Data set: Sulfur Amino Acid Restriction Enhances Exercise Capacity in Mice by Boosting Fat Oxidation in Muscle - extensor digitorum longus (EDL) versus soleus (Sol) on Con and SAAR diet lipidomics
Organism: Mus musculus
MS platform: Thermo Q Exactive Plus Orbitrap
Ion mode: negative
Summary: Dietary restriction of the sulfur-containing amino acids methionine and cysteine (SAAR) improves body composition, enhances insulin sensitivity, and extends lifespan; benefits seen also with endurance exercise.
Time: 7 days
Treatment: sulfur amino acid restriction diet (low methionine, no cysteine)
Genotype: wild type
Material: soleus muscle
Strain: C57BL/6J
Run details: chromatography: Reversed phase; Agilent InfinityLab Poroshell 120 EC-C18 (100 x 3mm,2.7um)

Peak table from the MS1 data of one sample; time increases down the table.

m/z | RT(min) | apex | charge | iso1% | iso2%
692.415 | 9.22 | 6.9e5 | 1 | 38 | -
341.270 | 9.22 | 6.8e5 | 1 | 22 | -
596.357 | 9.22 | 4.9e5 | 1 | 33 | -
495.406 | 9.22 | 4.7e5 | 1 | 33 | -
326.270 | 9.22 | 3.7e5 | 1 | 23 | -
453.395 | 9.24 | 4.9e5 | 1 | 35 | -
291.160 | 9.24 | 2.3e5 | - | - | -
568.328 | 9.24 | 1.3e5 | - | - | -
379.322 | 9.27 | 1.2e6 | 1 | 24 | -
283.228 | 9.27 | 1.0e6 | 1 | 18 | -
483.406 | 9.27 | 3.6e5 | 1 | 34 | -
718.431 | 9.27 | 2.4e5 | 1 | 37 | -
463.379 | 9.27 | 2.1e5 | 1 | 31 | -
708.410 | 9.27 | 1.8e5 | - | - | -
808.550 | 9.27 | 1.7e5 | 1 | 46 | -
295.189 | 9.27 | 1.7e5 | - | - | -
648.389 | 9.27 | 1.5e5 | - | - | -
592.362 | 9.27 | 1.4e5 | - | - | -
484.305 | 9.27 | 1.3e5 | - | - | -
413.210 | 9.29 | 9.2e5 | 1 | 25 | 31
413.291 | 9.29 | 7.0e5 | 1 | 24 | -
461.291 | 9.29 | 6.0e5 | - | - | -
820.550 | 9.29 | 3.6e5 | 1 | 47 | -
731.608 | 9.29 | 3.4e5 | 1 | 47 | 37
758.627 | 9.29 | 3.3e5 | - | - | -
755.652 | 9.29 | 1.5e5 | - | - | -
309.186 | 9.31 | 9.3e5 | 1 | 22 | -
379.189 | 9.31 | 8.4e5 | 1 | 23 | -
437.291 | 9.31 | 5.1e5 | 1 | 29 | -
358.296 | 9.31 | 2.7e5 | - | - | -
365.306 | 9.31 | 1.8e5 | - | - | -
335.259 | 9.31 | 1.8e5 | - | - | -
694.431 | 9.31 | 1.7e5 | - | - | -
399.348 | 9.31 | 1.5e5 | - | - | -
449.187 | 9.31 | 1.5e5 | - | - | -
910.545 | 9.31 | 1.4e5 | 1 | 61 | -
624.389 | 9.34 | 3.4e5 | 1 | 42 | -
437.269 | 9.34 | 2.4e5 | - | - | -
219.175 | 9.34 | 2.3e5 | - | - | -
710.424 | 9.34 | 1.8e5 | - | - | -
775.621 | 9.36 | 9.8e5 | 1 | 51 | 14
417.314 | 9.36 | 5.4e5 | 1 | 22 | 27
463.341 | 9.36 | 4.1e5 | - | - | -
562.313 | 9.36 | 2.9e5 | - | - | -
253.217 | 9.38 | 8.4e5 | 1 | 17 | -
608.394 | 9.38 | 3.9e5 | 1 | 42 | -
461.312 | 9.38 | 3.0e5 | 1 | 25 | -
384.112 | 9.38 | 1.7e5 | - | - | -
427.355 | 9.38 | 1.4e5 | - | - | -
807.450 | 9.41 | 2.4e5 | 1 | 50 | -
988.577 | 9.41 | 1.7e5 | 1 | 60 | -
395.244 | 9.43 | 8.0e5 | 1 | 26 | -
263.202 | 9.43 | 3.5e5 | - | - | -
433.317 | 9.43 | 3.2e5 | - | - | -
701.427 | 9.43 | 3.2e5 | 1 | 53 | -
367.297 | 9.43 | 2.0e5 | - | - | -
624.352 | 9.43 | 1.6e5 | - | - | -
220.147 | 9.45 | 7.2e5 | 1 | 19 | -
606.341 | 9.45 | 6.8e5 | 1 | 35 | -
928.555 | 9.45 | 4.1e5 | - | - | -
449.255 | 9.45 | 4.0e5 | 1 | 33 | -
255.822 | 9.45 | 3.5e5 | - | - | -
670.409 | 9.45 | 2.2e5 | 1 | 63 | -
219.845 | 9.45 | 2.1e5 | - | - | -
273.186 | 9.48 | 9.5e5 | 1 | 23 | -
397.369 | 9.48 | 6.1e5 | 1 | 34 | -
313.274 | 9.48 | 4.2e5 | 1 | 18 | -
369.301 | 9.48 | 4.1e5 | 1 | 30 | -
425.327 | 9.48 | 3.1e5 | 1 | 29 | -
253.160 | 9.48 | 3.1e5 | - | - | -
393.338 | 9.48 | 3.0e5 | - | - | -
592.362 | 9.48 | 2.8e5 | - | - | -
590.347 | 9.48 | 2.6e5 | - | - | -
239.144 | 9.48 | 2.5e5 | - | - | -
715.443 | 9.48 | 2.1e5 | - | - | -
251.144 | 9.48 | 1.6e5 | - | - | -
203.144 | 9.48 | 1.5e5 | - | - | -
215.144 | 9.48 | 1.5e5 | - | - | -
257.155 | 9.48 | 1.4e5 | - | - | -
695.312 | 9.50 | 1.1e6 | 1 | 36 | -
239.181 | 9.50 | 7.0e5 | 1 | 23 | -
764.423 | 9.50 | 6.7e5 | 1 | 37 | -
737.404 | 9.50 | 5.6e5 | 1 | 65 | 52
251.202 | 9.50 | 4.5e5 | - | - | -
514.375 | 9.50 | 4.0e5 | - | - | -
487.356 | 9.50 | 3.2e5 | - | - | -
535.437 | 9.50 | 3.0e5 | - | - | -
479.283 | 9.50 | 2.8e5 | - | - | -
349.274 | 9.50 | 2.6e5 | - | - | -
976.551 | 9.50 | 2.4e5 | - | - | -
593.364 | 9.50 | 2.1e5 | - | - | -
463.305 | 9.50 | 1.9e5 | - | - | -
619.435 | 9.50 | 1.8e5 | - | - | -
467.411 | 9.50 | 1.6e5 | - | - | -
656.473 | 9.50 | 1.6e5 | - | - | -
438.240 | 9.50 | 1.6e5 | - | - | -
243.160 | 9.50 | 1.3e5 | - | - | -
823.440 | 9.52 | 7.8e5 | 1 | 33 | -
929.564 | 9.52 | 6.5e5 | 1 | 65 | -
847.484 | 9.52 | 6.1e5 | 1 | 54 | -
597.453 | 9.52 | 4.6e5 | - | - | -
732.446 | 9.52 | 4.2e5 | - | - | -
698.286 | 9.52 | 4.0e5 | - | - | -
433.331 | 9.52 | 3.9e5 | - | - | -
671.267 | 9.52 | 3.6e5 | - | - | -
567.463 | 9.52 | 3.3e5 | - | - | -
608.357 | 9.52 | 3.1e5 | - | - | -
542.406 | 9.52 | 3.0e5 | - | - | -
868.498 | 9.52 | 2.7e5 | - | - | -
586.433 | 9.52 | 2.0e5 | - | - | -
507.405 | 9.52 | 1.5e5 | - | - | -
476.082 | 9.52 | 1.4e5 | - | - | -
611.411 | 9.55 | 1.2e6 | 1 | 41 | -
935.499 | 9.55 | 1.1e6 | 1 | 78 | 19
528.182 | 9.55 | 1.0e6 | 1 | 53 | -
285.243 | 9.55 | 7.6e5 | - | - | -
937.566 | 9.55 | 7.1e5 | 1 | 56 | -
850.458 | 9.55 | 6.9e5 | 1 | 60 | -
439.196 | 9.55 | 6.8e5 | - | - | -
999.813 | 9.55 | 6.0e5 | - | - | -
339.254 | 9.55 | 5.1e5 | - | - | -
988.508 | 9.55 | 4.9e5 | 1 | 67 | 67
955.539 | 9.55 | 4.6e5 | 1 | 79 | -
780.623 | 9.55 | 4.1e5 | - | - | -
473.166 | 9.55 | 4.1e5 | - | - | -
585.395 | 9.55 | 4.1e5 | - | - | -
630.377 | 9.55 | 3.9e5 | 1 | 38 | -
679.351 | 9.55 | 3.4e5 | - | - | -
486.121 | 9.55 | 3.1e5 | - | - | -
284.177 | 9.55 | 3.1e5 | - | - | -
641.318 | 9.55 | 3.0e5 | - | - | -
399.127 | 9.55 | 2.7e5 | - | - | -
586.397 | 9.55 | 2.6e5 | - | - | -
471.083 | 9.55 | 2.6e5 | - | - | -
660.236 | 9.55 | 2.4e5 | - | - | -
298.708 | 9.55 | 1.8e5 | - | - | -
353.200 | 9.55 | 1.4e5 | - | - | -
598.433 | 9.55 | 1.3e5 | - | - | -
727.515 | 9.57 | 1.2e6 | 1 | 56 | -
300.037 | 9.57 | 1.2e6 | - | - | -
509.421 | 9.57 | 1.2e6 | 1 | 35 | -
463.283 | 9.57 | 1.1e6 | 1 | 34 | 33
393.204 | 9.57 | 1.1e6 | - | - | -
703.396 | 9.57 | 1.0e6 | 1 | 48 | -
886.509 | 9.57 | 5.5e5 | 1 | 45 | 25
641.406 | 9.57 | 5.5e5 | - | - | -
515.387 | 9.57 | 5.4e5 | 1 | 43 | 25
637.366 | 9.57 | 5.2e5 | - | - | -
624.499 | 9.57 | 4.8e5 | 1 | 53 | -
955.583 | 9.57 | 4.5e5 | 1 | 82 | -
484.124 | 9.57 | 4.5e5 | - | - | -
377.214 | 9.57 | 4.3e5 | - | - | -
681.400 | 9.57 | 4.2e5 | 1 | 55 | -
477.082 | 9.57 | 3.9e5 | - | - | -
474.082 | 9.57 | 3.8e5 | - | - | -
541.426 | 9.57 | 3.8e5 | - | - | -
341.197 | 9.57 | 3.8e5 | - | - | -
553.447 | 9.57 | 3.6e5 | - | - | -
435.176 | 9.57 | 3.6e5 | - | - | -
675.390 | 9.57 | 3.5e5 | - | - | -
236.105 | 9.57 | 3.4e5 | - | - | -
787.464 | 9.57 | 3.3e5 | - | - | -
309.173 | 9.57 | 3.2e5 | - | - | -
265.217 | 9.57 | 3.2e5 | - | - | -
975.548 | 9.57 | 3.1e5 | - | - | -
359.222 | 9.57 | 2.9e5 | - | - | -
521.327 | 9.57 | 2.7e5 | - | - | -
299.699 | 9.57 | 2.4e5 | - | - | -
551.431 | 9.57 | 2.3e5 | - | - | -
537.416 | 9.57 | 2.3e5 | - | - | -
479.265 | 9.57 | 1.5e5 | - | - | -
437.236 | 9.59 | 8.5e5 | - | - | -
490.302 | 9.59 | 6.2e5 | 1 | 26 | -
431.329 | 9.59 | 5.8e5 | - | - | -
629.479 | 9.59 | 5.6e5 | 1 | 38 | -
422.230 | 9.59 | 5.4e5 | - | - | -
463.208 | 9.59 | 5.3e5 | 1 | 15 | -
572.416 | 9.59 | 5.0e5 | - | - | -
779.622 | 9.59 | 4.6e5 | - | - | -
464.036 | 9.59 | 3.9e5 | - | - | -
977.562 | 9.59 | 3.0e5 | - | - | -
718.326 | 9.59 | 2.6e5 | - | - | -
488.359 | 9.59 | 2.6e5 | - | - | -
475.081 | 9.59 | 2.4e5 | - | - | -
717.543 | 9.59 | 2.4e5 | - | - | -
979.575 | 9.59 | 2.4e5 | 1 | 44 | -
703.495 | 9.59 | 2.1e5 | - | - | -
675.498 | 9.59 | 2.0e5 | - | - | -
359.260 | 9.59 | 1.9e5 | - | - | -
597.474 | 9.59 | 1.8e5 | - | - | -
259.118 | 9.59 | 1.8e5 | - | - | -
309.102 | 9.59 | 1.4e5 | - | - | -
239.202 | 9.62 | 7.3e5 | 1 | 13 | -
361.275 | 9.62 | 2.5e5 | - | - | -
520.054 | 9.62 | 2.1e5 | - | - | -
501.371 | 9.62 | 2.0e5 | - | - | -
447.346 | 9.62 | 1.9e5 | - | - | -
257.140 | 9.62 | 1.8e5 | - | - | -
623.490 | 9.62 | 1.8e5 | - | - | -
593.479 | 9.62 | 1.7e5 | - | - | -
664.965 | 9.62 | 1.5e5 | - | - | -
579.463 | 9.62 | 1.4e5 | - | - | -
487.327 | 9.64 | 1.1e6 | 1 | 35 | -
539.431 | 9.64 | 6.8e5 | 1 | 45 | -
957.597 | 9.64 | 5.2e5 | 1 | 54 | -
596.393 | 9.64 | 4.5e5 | 1 | 41 | -
625.427 | 9.64 | 3.2e5 | - | - | -
740.290 | 9.64 | 2.4e5 | - | - | -
377.085 | 9.64 | 2.0e5 | - | - | -
826.488 | 9.64 | 1.8e5 | - | - | -
354.309 | 9.64 | 1.7e5 | - | - | -
869.501 | 9.64 | 1.7e5 | - | - | -
327.180 | 9.64 | 1.6e5 | - | - | -
988.577 | 9.64 | 1.5e5 | - | - | -
647.408 | 9.66 | 5.6e5 | - | - | -
717.412 | 9.66 | 4.1e5 | - | - | -
738.291 | 9.66 | 3.9e5 | - | - | -
965.597 | 9.66 | 3.1e5 | 1 | 81 | -
638.514 | 9.66 | 2.5e5 | - | - | -
831.489 | 9.66 | 1.8e5 | - | - | -
612.449 | 9.66 | 1.7e5 | - | - | -
411.311 | 9.66 | 1.6e5 | - | - | -
741.531 | 9.69 | 9.2e5 | 1 | 46 | -
451.252 | 9.69 | 8.2e5 | 1 | 28 | -
465.304 | 9.69 | 7.1e5 | - | - | -
971.613 | 9.69 | 5.3e5 | 1 | 79 | -
793.635 | 9.69 | 4.9e5 | 1 | 39 | -
397.226 | 9.69 | 4.8e5 | - | - | -
449.192 | 9.69 | 4.4e5 | - | - | -
453.212 | 9.69 | 4.3e5 | - | - | -
465.395 | 9.69 | 3.8e5 | 1 | 46 | -
427.307 | 9.69 | 3.2e5 | - | - | -
834.464 | 9.69 | 3.0e5 | - | - | -
707.382 | 9.69 | 2.9e5 | 1 | 47 | -
689.405 | 9.69 | 2.9e5 | - | - | -
769.453 | 9.69 | 2.8e5 | - | - | -
487.182 | 9.69 | 2.1e5 | - | - | -
656.395 | 9.69 | 2.0e5 | - | - | -
231.087 | 9.69 | 1.7e5 | - | - | -
985.629 | 9.71 | 9.8e5 | 1 | 77 | 20
752.307 | 9.71 | 7.9e5 | 1 | 59 | 70
542.197 | 9.71 | 7.2e5 | 1 | 41 | -
979.614 | 9.71 | 7.2e5 | 1 | 52 | 28
731.426 | 9.71 | 7.0e5 | 1 | 44 | -
491.097 | 9.71 | 3.3e5 | - | - | -
665.397 | 9.71 | 3.0e5 | - | - | -
544.421 | 9.71 | 2.9e5 | - | - | -
765.640 | 9.71 | 2.7e5 | 1 | 70 | -
997.587 | 9.71 | 2.7e5 | - | - | -
497.421 | 9.71 | 2.3e5 | - | - | -
545.397 | 9.71 | 2.2e5 | - | - | -
269.191 | 9.71 | 2.1e5 | - | - | -
495.259 | 9.71 | 2.0e5 | - | - | -
489.097 | 9.71 | 1.8e5 | - | - | -
245.103 | 9.71 | 1.7e5 | - | - | -
487.392 | 9.71 | 1.7e5 | - | - | -
413.143 | 9.71 | 1.5e5 | - | - | -
411.385 | 9.71 | 1.4e5 | - | - | -
611.468 | 9.73 | 1.1e6 | 1 | 38 | -
481.426 | 9.73 | 9.2e5 | 1 | 33 | -
469.353 | 9.73 | 3.5e5 | - | - | -
478.052 | 9.73 | 3.5e5 | - | - | -
493.298 | 9.73 | 2.5e5 | - | - | -
298.193 | 9.73 | 1.9e5 | - | - | -
586.432 | 9.73 | 1.6e5 | - | - | -
536.067 | 9.73 | 1.6e5 | - | - | -
425.231 | 9.73 | 1.6e5 | - | - | -
558.449 | 9.73 | 1.5e5 | - | - | -
871.518 | 9.73 | 1.4e5 | - | - | -
721.565 | 9.73 | 1.4e5 | - | - | -
474.059 | 9.76 | 1.0e6 | 1 | 30 | 101
633.450 | 9.76 | 7.9e5 | 1 | 51 | -
389.291 | 9.76 | 5.0e5 | - | - | -
771.469 | 9.76 | 3.9e5 | 1 | 50 | -
478.227 | 9.76 | 2.6e5 | - | - | -
458.086 | 9.76 | 2.5e5 | - | - | -
595.494 | 9.76 | 2.4e5 | - | - | -
355.322 | 9.76 | 2.3e5 | - | - | -
388.285 | 9.76 | 2.2e5 | - | - | -
333.220 | 9.76 | 2.0e5 | - | - | -
528.391 | 9.76 | 1.8e5 | - | - | -
253.254 | 9.76 | 1.8e5 | - | - | -
512.440 | 9.76 | 1.8e5 | - | - | -
853.507 | 9.76 | 1.7e5 | - | - | -
466.308 | 9.76 | 1.7e5 | - | - | -
311.223 | 9.76 | 1.4e5 | - | - | -
289.217 | 9.78 | 1.2e6 | 1 | 20 | -
563.409 | 9.78 | 1.0e6 | 1 | 40 | -
379.247 | 9.78 | 4.2e5 | - | - | -
645.413 | 9.78 | 2.5e5 | 1 | 49 | -
609.474 | 9.78 | 2.4e5 | - | - | -
375.290 | 9.78 | 2.4e5 | - | - | -
363.291 | 9.78 | 2.3e5 | - | - | -
387.291 | 9.78 | 1.9e5 | - | - | -
748.585 | 9.78 | 1.7e5 | - | - | -
255.197 | 9.78 | 1.4e5 | - | - | -
223.028 | 9.78 | 1.4e5 | - | - | -
655.333 | 9.78 | 1.4e5 | - | - | -
927.813 | 9.80 | 2.4e5 | - | - | -
477.394 | 9.80 | 2.4e5 | - | - | -
460.082 | 9.80 | 2.0e5 | - | - | -
631.495 | 9.80 | 1.8e5 | - | - | -
623.409 | 9.80 | 1.5e5 | - | - | -
411.194 | 9.80 | 1.5e5 | - | - | -
455.410 | 9.80 | 1.5e5 | - | - | -
664.965 | 9.80 | 1.5e5 | - | - | -
313.400 | 9.82 | 1.1e6 | - | - | -
701.391 | 9.82 | 3.2e5 | - | - | -
337.237 | 9.82 | 2.4e5 | - | - | -
553.227 | 9.82 | 2.3e5 | - | - | -
551.409 | 9.82 | 2.2e5 | - | - | -
466.330 | 9.82 | 1.5e5 | - | - | -
523.473 | 9.82 | 1.4e5 | - | - | -
467.279 | 9.82 | 1.3e5 | - | - | -
314.402 | 9.85 | 5.2e5 | - | - | -
757.610 | 9.85 | 5.2e5 | - | - | -
685.397 | 9.85 | 4.6e5 | 1 | 51 | -
733.566 | 9.85 | 4.3e5 | 1 | 60 | -
852.503 | 9.85 | 3.1e5 | - | - | -
870.513 | 9.85 | 3.0e5 | - | - | -
569.458 | 9.85 | 2.3e5 | 1 | 31 | -
687.409 | 9.85 | 2.2e5 | - | - | -
373.275 | 9.85 | 2.0e5 | - | - | -
221.842 | 9.85 | 1.7e5 | - | - | -
553.483 | 9.85 | 1.6e5 | - | - | -
872.528 | 9.85 | 1.5e5 | - | - | -
415.307 | 9.87 | 5.5e5 | 1 | 25 | -
669.510 | 9.87 | 4.1e5 | 1 | 59 | -
719.427 | 9.87 | 3.4e5 | - | - | -
543.200 | 9.87 | 2.5e5 | - | - | -
810.492 | 9.87 | 2.1e5 | 1 | 55 | -
498.140 | 9.87 | 1.9e5 | - | - | -
813.431 | 9.87 | 1.5e5 | - | - | -
489.359 | 9.87 | 1.4e5 | - | - | -
760.585 | 9.89 | 6.6e5 | 1 | 49 | -
477.224 | 9.89 | 5.7e5 | - | - | -
439.379 | 9.89 | 5.4e5 | 1 | 25 | -
591.442 | 9.89 | 5.0e5 | 1 | 36 | -
383.317 | 9.89 | 4.3e5 | - | - | -
391.230 | 9.89 | 3.7e5 | - | - | -
973.629 | 9.89 | 3.0e5 | 1 | 80 | -
534.070 | 9.89 | 1.9e5 | - | - | -
661.424 | 9.89 | 1.5e5 | - | - | -
607.495 | 9.89 | 1.3e5 | - | - | -
301.380 | 9.92 | 1.2e6 | - | - | -
350.176 | 9.92 | 4.6e5 | 1 | 27 | -
758.614 | 9.92 | 2.5e5 | - | - | -
848.566 | 9.92 | 2.4e5 | 1 | 59 | -
643.460 | 9.92 | 2.0e5 | - | - | -
407.220 | 9.92 | 1.5e5 | - | - | -
371.259 | 9.92 | 1.4e5 | - | - | -
302.055 | 9.94 | 2.7e5 | - | - | -
523.436 | 9.94 | 2.5e5 | - | - | -
897.568 | 9.94 | 1.9e5 | - | - | -
720.431 | 9.94 | 1.8e5 | - | - | -
670.408 | 9.94 | 1.6e5 | - | - | -
359.221 | 9.94 | 1.5e5 | - | - | -
601.425 | 9.94 | 1.4e5 | - | - | -
845.470 | 9.94 | 1.4e5 | - | - | -
993.860 | 9.96 | 1.2e6 | 1 | 63 | 23
409.369 | 9.96 | 1.1e6 | 1 | 27 | -
359.176 | 9.96 | 5.1e5 | 1 | 25 | 31
491.411 | 9.96 | 2.3e5 | - | - | -
961.629 | 9.96 | 1.7e5 | 1 | 82 | -
507.311 | 9.96 | 1.7e5 | - | - | -
725.641 | 9.99 | 5.9e5 | 1 | 47 | -
530.197 | 9.99 | 5.3e5 | 1 | 32 | -
386.195 | 9.99 | 4.2e5 | 1 | 33 | -
793.628 | 9.99 | 3.8e5 | 1 | 56 | -
302.051 | 9.99 | 3.6e5 | - | - | -
819.649 | 9.99 | 3.1e5 | 1 | 66 | -
864.561 | 9.99 | 2.8e5 | 1 | 71 | -
811.586 | 9.99 | 2.4e5 | 1 | 42 | -
579.441 | 9.99 | 2.4e5 | - | - | -
786.638 | 9.99 | 2.4e5 | - | - | -
912.560 | 9.99 | 2.3e5 | - | - | -
657.510 | 9.99 | 2.1e5 | - | - | -
437.192 | 9.99 | 1.8e5 | - | - | -
842.477 | 9.99 | 1.5e5 | - | - | -
580.444 | 9.99 | 1.5e5 | - | - | -
283.207 | 9.99 | 1.5e5 | - | - | -
492.414 | 9.99 | 1.3e5 | - | - | -
945.790 | 9.99 | 1.3e5 | - | - | -
679.631 | 10.01 | 2.8e5 | - | - | -
485.348 | 10.01 | 1.9e5 | - | - | -
407.353 | 10.01 | 1.3e5 | - | - | -
683.595 | 10.03 | 5.8e5 | 1 | 38 | 19
659.550 | 10.03 | 4.0e5 | 1 | 49 | 63
427.166 | 10.03 | 2.2e5 | - | - | -
424.124 | 10.03 | 1.9e5 | - | - | -
623.465 | 10.03 | 1.6e5 | - | - | -
381.262 | 10.03 | 1.6e5 | - | - | -
354.309 | 10.03 | 1.5e5 | - | - | -
393.337 | 10.06 | 8.9e5 | 1 | 28 | -
479.410 | 10.06 | 4.9e5 | - | - | -
686.569 | 10.06 | 3.8e5 | 1 | 49 | -
385.169 | 10.06 | 3.3e5 | - | - | -
999.868 | 10.06 | 2.3e5 | - | - | -
379.229 | 10.06 | 1.6e5 | - | - | -
998.767 | 10.06 | 1.4e5 | - | - | -
